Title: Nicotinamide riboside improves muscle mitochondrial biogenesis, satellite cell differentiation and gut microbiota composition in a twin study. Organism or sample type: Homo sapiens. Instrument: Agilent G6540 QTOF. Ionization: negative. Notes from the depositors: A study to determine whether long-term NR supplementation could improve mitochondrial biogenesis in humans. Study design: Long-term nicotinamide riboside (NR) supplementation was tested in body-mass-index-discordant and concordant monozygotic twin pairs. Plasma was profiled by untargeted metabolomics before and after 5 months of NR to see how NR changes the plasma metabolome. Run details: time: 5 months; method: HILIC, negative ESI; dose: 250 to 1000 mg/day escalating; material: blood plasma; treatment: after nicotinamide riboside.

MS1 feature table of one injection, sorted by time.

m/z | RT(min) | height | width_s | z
653.003 | 12.05 | 1.0e3 | 12 | -
693.016 | 12.05 | 8.9e2 | 3 | -
330.995 | 12.05 | 8.8e2 | 4 | -
863.004 | 12.05 | 8.6e2 | 17 | -
298.995 | 12.06 | 1.1e3 | 42 | -
394.999 | 12.06 | 1.1e3 | 2 | -
823.007 | 12.06 | 1.1e3 | 20 | -
586.997 | 12.06 | 1.1e3 | 10 | -
496.996 | 12.07 | 1.2e3 | 47 | -
897.011 | 12.07 | 9.2e2 | 24 | -
280.986 | 12.07 | 9.1e2 | 4 | -
606.994 | 12.07 | 8.7e2 | 4 | -
929.011 | 12.07 | 8.2e2 | 18 | -
616.998 | 12.08 | 1.2e3 | 35 | -
338.992 | 12.08 | 1.2e3 | 9 | -
428.996 | 12.08 | 1.1e3 | 15 | -
366.992 | 12.08 | 1.1e3 | 9 | -
286.992 | 12.08 | 1.1e3 | 10 | -
625.003 | 12.08 | 9.8e2 | 11 | -
827.008 | 12.08 | 9.5e2 | 13 | -
683.008 | 12.09 | 1.2e3 | 4 | -
529.001 | 12.09 | 1.1e3 | 30 | -
679.003 | 12.09 | 1.1e3 | 8 | -
873.007 | 12.09 | 9.3e2 | 35 | -
947.022 | 12.09 | 8.9e2 | 4 | -
444.993 | 12.10 | 1.2e3 | 10 | -
420.996 | 12.10 | 1.2e3 | 11 | -
322.994 | 12.10 | 1.2e3 | 17 | -
791.004 | 12.10 | 1.2e3 | 80 | -
543.003 | 12.10 | 1.1e3 | 10 | -
707.002 | 12.10 | 1.0e3 | 17 | -
765.008 | 12.10 | 9.9e2 | 13 | -
793.009 | 12.10 | 9.1e2 | 5 | -
881.004 | 12.10 | 9.0e2 | 22 | -
310.997 | 12.10 | 8.7e2 | 6 | -
925.005 | 12.10 | 8.0e2 | 57 | -
262.993 | 12.11 | 1.1e3 | 32 | -
486.992 | 12.11 | 1.1e3 | 9 | -
739.009 | 12.11 | 1.1e3 | 26 | -
291.005 | 12.11 | 1.0e3 | 13 | -
593.000 | 12.11 | 1.0e3 | 17 | -
611.004 | 12.11 | 9.7e2 | 4 | -
885.003 | 12.11 | 9.5e2 | 10 | -
260.995 | 12.11 | 9.4e2 | 20 | -
595.002 | 12.12 | 1.1e3 | 11 | -
777.010 | 12.12 | 1.1e3 | 4 | -
384.991 | 12.12 | 1.1e3 | 5 | -
895.008 | 12.12 | 8.5e2 | 23 | -
278.990 | 12.13 | 1.1e3 | 12 | -
648.994 | 12.13 | 9.0e2 | 4 | -
247.000 | 12.13 | 8.0e2 | 7 | -
957.008 | 12.13 | 8.0e2 | 49 | -
362.990 | 12.14 | 1.2e3 | 12 | -
412.996 | 12.14 | 9.7e2 | 13 | -
682.995 | 12.14 | 9.1e2 | 5 | -
571.000 | 12.15 | 1.2e3 | 13 | -
478.999 | 12.15 | 1.1e3 | 19 | -
649.002 | 12.15 | 1.0e3 | 9 | -
252.986 | 12.15 | 8.5e2 | 9 | -
735.022 | 12.15 | 7.8e2 | 5 | -
94.995 | 12.15 | 7.8e2 | 6 | -
354.993 | 12.16 | 1.2e3 | 18 | -
644.994 | 12.16 | 1.1e3 | 5 | -
715.001 | 12.16 | 1.0e3 | 18 | -
955.016 | 12.16 | 8.3e2 | 6 | -
761.005 | 12.17 | 1.2e3 | 23 | -
444.999 | 12.17 | 1.1e3 | 4 | -
807.010 | 12.17 | 1.1e3 | 12 | -
759.002 | 12.17 | 9.3e2 | 10 | -
706.994 | 12.17 | 8.0e2 | 4 | -
683.005 | 12.18 | 1.2e3 | 9 | -
733.004 | 12.18 | 1.1e3 | 17 | -
320.996 | 12.18 | 1.0e3 | 4 | -
731.004 | 12.18 | 1.0e3 | 12 | -
933.011 | 12.18 | 8.6e2 | 4 | -
774.993 | 12.18 | 8.4e2 | 7 | -
659.002 | 12.19 | 1.2e3 | 16 | -
292.988 | 12.19 | 1.1e3 | 17 | -
797.002 | 12.19 | 1.0e3 | 40 | -
230.988 | 12.19 | 1.0e3 | 12 | -
625.007 | 12.19 | 9.8e2 | 6 | -
719.007 | 12.19 | 9.8e2 | 10 | -
692.999 | 12.19 | 9.1e2 | 15 | -
242.988 | 12.19 | 8.9e2 | 15 | -
981.008 | 12.19 | 8.3e2 | 12 | -
312.992 | 12.20 | 1.2e3 | 31 | -
849.007 | 12.20 | 1.2e3 | 25 | -
608.996 | 12.20 | 1.2e3 | 10 | -
575.001 | 12.20 | 1.2e3 | 31 | -
757.003 | 12.20 | 1.1e3 | 27 | -
869.005 | 12.20 | 8.7e2 | 53 | -
402.996 | 12.21 | 1.2e3 | 18 | -
726.999 | 12.21 | 1.1e3 | 27 | 1
525.001 | 12.21 | 1.1e3 | 10 | -
284.995 | 12.21 | 1.0e3 | 10 | -
831.006 | 12.21 | 9.6e2 | 24 | -
807.001 | 12.21 | 8.1e2 | 15 | -
1061.004 | 12.21 | 7.8e2 | 11 | -
580.998 | 12.22 | 1.2e3 | 13 | -
723.001 | 12.22 | 1.1e3 | 11 | -
444.994 | 12.22 | 1.1e3 | 4 | -
610.998 | 12.22 | 9.9e2 | 15 | -
671.000 | 12.22 | 9.0e2 | 12 | -
829.002 | 12.22 | 8.8e2 | 5 | -
911.000 | 12.22 | 8.6e2 | 13 | -
885.011 | 12.22 | 8.2e2 | 7 | -
594.995 | 12.23 | 1.2e3 | 13 | -
721.003 | 12.23 | 1.2e3 | 24 | -
615.003 | 12.23 | 1.1e3 | 12 | -
298.997 | 12.23 | 8.2e2 | 5 | -
394.993 | 12.24 | 1.2e3 | 7 | -
776.996 | 12.24 | 9.7e2 | 16 | -
280.983 | 12.24 | 9.1e2 | 5 | -
879.007 | 12.24 | 8.4e2 | 10 | -
274.994 | 12.25 | 9.1e2 | 10 | -
803.006 | 12.25 | 8.9e2 | 16 | -
428.989 | 12.26 | 1.0e3 | 4 | -
466.998 | 12.27 | 1.2e3 | 13 | -
627.001 | 12.27 | 1.2e3 | 19 | -
598.994 | 12.27 | 1.0e3 | 4 | -
280.999 | 12.27 | 8.2e2 | 7 | -
600.993 | 12.28 | 1.1e3 | 12 | -
352.988 | 12.28 | 1.1e3 | 4 | -
320.996 | 12.28 | 9.0e2 | 10 | -
316.993 | 12.28 | 8.6e2 | 5 | -
884.998 | 12.28 | 8.2e2 | 3 | -
236.982 | 12.29 | 1.1e3 | 17 | -
713.003 | 12.29 | 1.1e3 | 65 | -
430.992 | 12.29 | 1.1e3 | 4 | -
741.002 | 12.29 | 1.1e3 | 34 | -
412.997 | 12.29 | 1.0e3 | 10 | -
362.992 | 12.29 | 8.4e2 | 13 | -
836.997 | 12.29 | 8.1e2 | 7 | -
113.988 | 12.29 | 7.9e2 | 8 | -
342.996 | 12.30 | 1.2e3 | 5 | -
366.993 | 12.30 | 1.1e3 | 15 | -
446.994 | 12.30 | 1.0e3 | 25 | -
820.996 | 12.30 | 9.1e2 | 9 | -
282.999 | 12.30 | 8.3e2 | 10 | -
496.997 | 12.31 | 1.2e3 | 15 | -
570.992 | 12.31 | 1.2e3 | 7 | -
765.002 | 12.31 | 1.0e3 | 13 | -
398.999 | 12.31 | 1.0e3 | 4 | -
913.014 | 12.31 | 8.0e2 | 4 | -
266.989 | 12.31 | 8.0e2 | 9 | -
865.010 | 12.32 | 8.3e2 | 28 | -
813.008 | 12.33 | 9.1e2 | 18 | -
678.998 | 12.35 | 1.1e3 | 13 | -
404.997 | 12.36 | 1.1e3 | 10 | -
444.997 | 12.36 | 1.1e3 | 8 | -
697.001 | 12.36 | 1.1e3 | 23 | -
481.001 | 12.37 | 1.1e3 | 9 | -
482.998 | 12.37 | 1.1e3 | 5 | -
903.014 | 12.37 | 8.0e2 | 6 | -
418.997 | 12.38 | 1.2e3 | 4 | -
226.979 | 12.38 | 9.4e2 | 4 | -
625.008 | 12.39 | 1.2e3 | 6 | -
827.009 | 12.39 | 9.7e2 | 9 | -
779.007 | 12.39 | 9.5e2 | 6 | -
933.004 | 12.39 | 9.0e2 | 12 | -
835.010 | 12.39 | 8.7e2 | 16 | -
474.991 | 12.40 | 1.1e3 | 4 | -
671.002 | 12.40 | 1.0e3 | 11 | -
378.992 | 12.40 | 1.0e3 | 7 | -
923.007 | 12.40 | 8.1e2 | 27 | -
495.001 | 12.41 | 8.8e2 | 4 | -
246.995 | 12.41 | 8.5e2 | 6 | -
498.991 | 12.42 | 1.1e3 | 7 | -
752.998 | 12.42 | 8.9e2 | 11 | -
1039.000 | 12.42 | 8.9e2 | 12 | -
841.014 | 12.42 | 8.1e2 | 6 | -
296.994 | 12.43 | 1.2e3 | 7 | -
360.990 | 12.43 | 1.1e3 | 16 | -
402.999 | 12.43 | 9.7e2 | 6 | -
352.992 | 12.44 | 1.1e3 | 5 | -
888.998 | 12.44 | 7.9e2 | 3 | -
290.997 | 12.45 | 9.3e2 | 7 | -
298.995 | 12.46 | 1.1e3 | 13 | -
